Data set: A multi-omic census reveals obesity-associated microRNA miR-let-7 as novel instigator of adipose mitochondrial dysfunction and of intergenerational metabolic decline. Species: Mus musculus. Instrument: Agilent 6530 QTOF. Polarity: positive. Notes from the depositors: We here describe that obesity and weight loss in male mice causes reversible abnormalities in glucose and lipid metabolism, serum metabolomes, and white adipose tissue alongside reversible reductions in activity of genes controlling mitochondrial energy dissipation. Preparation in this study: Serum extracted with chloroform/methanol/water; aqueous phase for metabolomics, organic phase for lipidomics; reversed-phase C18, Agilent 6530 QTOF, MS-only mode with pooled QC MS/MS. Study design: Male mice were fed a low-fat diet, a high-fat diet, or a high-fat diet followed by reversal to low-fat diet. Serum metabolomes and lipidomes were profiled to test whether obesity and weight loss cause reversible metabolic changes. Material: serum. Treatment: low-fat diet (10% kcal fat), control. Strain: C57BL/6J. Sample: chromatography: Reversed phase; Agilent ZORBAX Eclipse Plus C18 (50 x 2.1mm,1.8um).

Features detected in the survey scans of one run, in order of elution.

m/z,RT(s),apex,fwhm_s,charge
329.931,60,8.2e2,1,-
335.099,60,7.7e2,2,-
498.833,60,7.7e2,2,-
90.056,60,3.6e3,3,-
176.040,60,3.3e3,3,-
449.076,60,2.2e3,3,-
212.016,60,1.4e3,2,-
200.862,60,1.3e3,3,-
207.147,60,1.2e3,2,-
515.022,60,8.9e2,3,-
291.959,60,8.8e2,2,-
315.164,60,8.2e2,5,-
160.035,60,8.1e2,2,-
104.070,61,3.7e3,4,-
138.053,61,3.1e3,3,-
298.102,61,1.2e3,4,-
207.145,61,1.1e3,3,-
380.926,61,9.5e2,2,-
245.130,61,9.2e2,2,-
197.005,61,8.9e2,3,-
70.066,61,4.4e3,3,-
365.103,61,7.0e2,6,-
191.044,61,2.2e3,3,-
244.080,61,1.7e3,3,-
58.066,61,1.5e3,3,-
221.032,61,8.4e2,2,-
115.039,62,2.5e3,3,-
228.020,62,1.5e3,2,-
131.082,62,9.0e2,4,-
273.049,62,2.4e3,4,-
285.979,62,1.0e3,3,-
130.086,62,1.8e3,4,-
159.059,62,1.1e3,4,-
232.062,62,9.8e2,3,-
209.018,62,9.2e2,4,-
330.757,62,8.7e2,3,-
227.943,62,8.2e2,3,-
446.671,62,7.9e2,5,-
102.089,62,7.3e2,4,-
366.223,63,3.4e3,3,-
198.088,63,1.9e3,5,-
188.126,63,1.7e3,4,-
344.977,63,1.2e3,4,-
398.755,63,9.7e2,7,-
456.715,63,9.6e2,7,-
380.214,63,9.5e2,2,-
396.209,63,9.3e2,3,-
98.060,63,7.1e2,5,-
265.139,63,3.8e3,3,-
144.066,63,3.8e3,3,-
188.128,63,2.2e3,2,-
129.078,63,2.0e3,3,-
144.098,63,2.0e3,3,-
402.941,63,1.5e3,10,-
247.128,63,1.2e3,3,-
159.109,63,9.2e2,2,-
158.916,63,7.7e2,9,-
216.920,63,7.3e2,3,-
287.122,63,7.2e2,2,-
340.796,63,9.8e2,8,-
518.855,63,8.9e2,4,-
458.709,63,7.2e2,5,-
155.055,64,3.1e3,3,-
282.836,64,1.5e3,7,-
61.125,64,1.1e3,3,-
296.814,64,9.6e2,4,-
404.941,64,8.8e2,5,-
136.092,64,7.0e2,2,-
378.927,64,1.6e3,3,-
344.982,64,1.5e3,6,-
492.847,64,1.1e3,5,-
263.002,64,8.3e2,3,-
251.153,64,7.9e2,3,-
306.853,64,7.7e2,3,-
262.896,64,7.3e2,4,-
171.028,64,7.0e2,2,-
574.627,64,7.0e2,6,-
190.144,64,4.3e3,3,-
206.895,64,1.7e3,7,-
200.858,64,1.2e3,3,-
158.960,64,9.4e2,3,-
192.033,64,8.8e2,2,-
330.073,64,7.3e2,3,-
576.813,64,7.0e2,3,-
370.745,64,6.9e2,5,-
231.049,65,3.9e3,3,-
224.878,65,1.3e3,8,-
64.104,65,1.2e3,5,-
271.040,65,1.1e3,7,-
121.167,65,1.1e3,2,-
338.804,65,1.0e3,4,-
247.022,65,1.0e3,4,-
578.812,65,9.6e2,5,-
396.759,65,7.7e2,5,-
280.841,65,2.2e3,7,-
120.988,65,2.1e3,3,-
180.896,65,1.8e3,8,-
282.839,65,1.5e3,2,-
208.891,65,1.1e3,7,-
238.858,65,9.5e2,5,-
